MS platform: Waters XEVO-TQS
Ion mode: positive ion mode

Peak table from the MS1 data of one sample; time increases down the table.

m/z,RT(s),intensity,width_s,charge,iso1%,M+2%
80.592,627,1.3e7,14,-,-,-
84.690,628,1.4e7,27,-,-,-
138.804,628,1.3e7,14,-,-,-
85.139,629,1.8e7,300,-,-,-
138.933,629,1.4e7,8,-,-,-
278.016,629,1.3e7,13,-,-,-
779.255,629,1.3e7,36,-,-,-
777.974,629,1.3e7,44,-,-,-
779.383,629,1.2e7,25,-,-,-
434.885,629,1.2e7,15,-,-,-
162.883,629,1.1e7,7,-,-,-
163.075,630,1.2e7,20,-,-,-
779.062,630,1.2e7,31,-,-,-
83.281,632,1.3e7,29,-,-,-
130.287,632,1.1e7,22,-,-,-
195.221,633,1.2e7,7,-,-,-
105.055,633,1.2e7,10,-,-,-
96.666,633,1.1e7,9,-,-,-
108.898,634,1.4e7,32,-,-,-
108.834,634,1.3e7,7,-,-,-
90.774,634,1.2e7,42,-,-,-
91.287,634,1.2e7,12,-,-,-
178.956,634,1.2e7,15,-,-,-
96.730,634,1.2e7,8,-,-,-
91.159,635,1.4e7,28,-,-,-
435.589,635,1.3e7,17,-,-,-
277.760,635,1.3e7,16,-,-,-
125.100,635,1.2e7,6,-,-,-
125.228,635,1.1e7,11,-,-,-
163.139,636,1.3e7,58,-,-,-
125.164,636,1.2e7,7,-,-,-
604.354,636,1.2e7,33,-,-,-
283.139,636,1.1e7,13,-,-,-
435.269,637,1.6e7,277,-,-,-
91.030,637,1.6e7,72,-,-,-
434.949,637,1.2e7,18,-,-,-
95.385,637,1.1e7,11,-,-,-
604.482,638,1.1e7,9,-,-,-
180.173,639,1.2e7,10,-,-,-
158.080,639,1.2e7,9,-,-,-
179.148,639,1.1e7,7,-,-,-
660.499,639,1.1e7,6,-,-,-
279.553,639,1.1e7,7,-,-,-
163.011,640,1.3e7,18,-,-,-
165.188,640,1.1e7,5,-,-,-
177.227,641,1.7e7,293,-,-,-
435.013,641,1.5e7,185,-,-,-
359.398,641,1.5e7,26,-,-,-
205.531,641,1.3e7,12,-,-,-
471.955,641,1.3e7,15,-,-,-
604.033,641,1.2e7,24,-,-,-
359.078,642,1.7e7,30,-,-,-
489.050,642,1.6e7,25,-,-,-
359.270,642,1.5e7,35,-,-,-
130.159,642,1.4e7,97,-,-,-
215.136,642,1.3e7,11,-,-,-
176.779,642,1.3e7,12,-,-,-
214.944,642,1.2e7,7,-,-,-
215.200,642,1.2e7,17,-,-,-
359.014,643,1.5e7,26,-,-,-
779.319,643,1.4e7,69,-,-,-
472.276,643,1.2e7,5,-,-,-
488.986,644,1.7e7,29,-,-,-
163.203,644,1.3e7,7,-,-,-
163.267,644,1.3e7,11,-,-,-
149.883,644,1.3e7,8,-,-,-
124.908,644,1.2e7,9,-,-,-
471.827,645,1.7e7,27,-,-,-
359.206,645,1.6e7,34,-,-,-
489.178,645,1.5e7,29,-,-,-
149.819,645,1.4e7,6,-,-,-
705.697,645,1.2e7,15,-,-,-
359.142,646,1.6e7,27,-,-,-
358.950,646,1.6e7,31,-,-,-
120.681,646,1.6e7,32,-,-,-
489.242,646,1.5e7,27,-,-,-
177.291,646,1.4e7,209,-,-,-
147.386,646,1.3e7,12,-,-,-
150.203,646,1.3e7,17,-,-,-
149.691,646,1.2e7,11,-,-,-
88.533,646,1.2e7,11,-,-,-
604.482,646,1.1e7,6,-,-,-
488.858,647,1.8e7,30,-,-,-
779.191,647,1.4e7,151,-,-,-
358.886,647,1.4e7,26,-,-,-
358.822,647,1.3e7,22,-,-,-
96.794,647,1.3e7,7,-,-,-
144.568,647,1.3e7,7,-,-,-
134.834,647,1.3e7,11,-,-,-
125.036,647,1.2e7,13,-,-,-
91.094,647,1.2e7,7,-,-,-
489.434,648,1.4e7,24,-,-,-
660.243,648,1.4e7,61,-,-,-
359.462,648,1.4e7,18,-,-,-
178.956,648,1.3e7,13,-,-,-
124.972,648,1.2e7,9,-,-,-
106.144,648,1.2e7,18,-,-,-
359.526,648,1.1e7,10,-,-,-
471.699,649,1.8e7,38,-,-,-
489.370,649,1.5e7,26,-,-,-
